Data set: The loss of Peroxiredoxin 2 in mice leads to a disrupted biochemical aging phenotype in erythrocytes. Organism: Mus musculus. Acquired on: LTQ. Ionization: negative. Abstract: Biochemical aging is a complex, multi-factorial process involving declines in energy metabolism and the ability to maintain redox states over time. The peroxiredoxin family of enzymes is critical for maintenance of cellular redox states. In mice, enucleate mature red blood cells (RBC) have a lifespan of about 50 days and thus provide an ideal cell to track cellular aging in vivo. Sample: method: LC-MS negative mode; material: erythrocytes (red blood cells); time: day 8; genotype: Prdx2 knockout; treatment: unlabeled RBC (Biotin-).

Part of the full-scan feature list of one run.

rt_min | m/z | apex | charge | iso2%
4.09 | 313.0 | 8.3e3 | - | -
4.09 | 189.1 | 4.2e3 | - | -
4.09 | 686.3 | 3.9e3 | 1 | -
4.09 | 532.6 | 3.4e3 | - | -
4.09 | 237.0 | 1.7e3 | - | -
4.09 | 324.9 | 1.7e3 | - | -
4.10 | 301.8 | 1.0e4 | - | -
4.10 | 753.7 | 1.8e3 | - | -
4.10 | 216.2 | 1.7e3 | - | -
4.10 | 416.1 | 1.6e3 | - | -
4.11 | 626.3 | 3.3e3 | - | -
4.11 | 648.3 | 2.1e3 | 1 | -
4.11 | 769.3 | 1.7e3 | - | -
4.11 | 426.6 | 1.6e3 | - | -
4.11 | 607.1 | 1.5e3 | - | -
4.11 | 708.1 | 1.4e3 | - | -
4.12 | 330.3 | 3.1e3 | - | -
4.12 | 386.7 | 1.7e3 | - | -
4.12 | 329.0 | 4.2e3 | - | -
4.12 | 502.4 | 1.7e3 | - | -
4.12 | 372.0 | 1.7e3 | - | -
4.12 | 333.0 | 1.7e3 | - | -
4.13 | 528.3 | 1.6e3 | - | -
4.13 | 296.4 | 1.6e3 | - | -
4.13 | 408.6 | 1.4e3 | - | -
4.13 | 546.4 | 1.4e3 | - | -
4.13 | 730.3 | 1.4e3 | - | -
4.14 | 272.7 | 3.1e3 | - | -
4.14 | 404.6 | 1.7e3 | - | -
4.14 | 427.7 | 1.6e3 | - | -
4.14 | 343.1 | 1.5e3 | - | -
4.15 | 314.9 | 4.8e3 | - | -
4.15 | 286.3 | 1.6e3 | - | -
4.15 | 452.9 | 1.6e3 | - | -
4.15 | 550.4 | 1.6e3 | - | -
4.15 | 300.2 | 1.5e3 | - | -
4.15 | 362.6 | 1.4e3 | - | -
4.15 | 506.4 | 1.4e3 | - | -
4.15 | 293.4 | 2.2e3 | - | -
4.15 | 385.3 | 1.9e3 | - | -
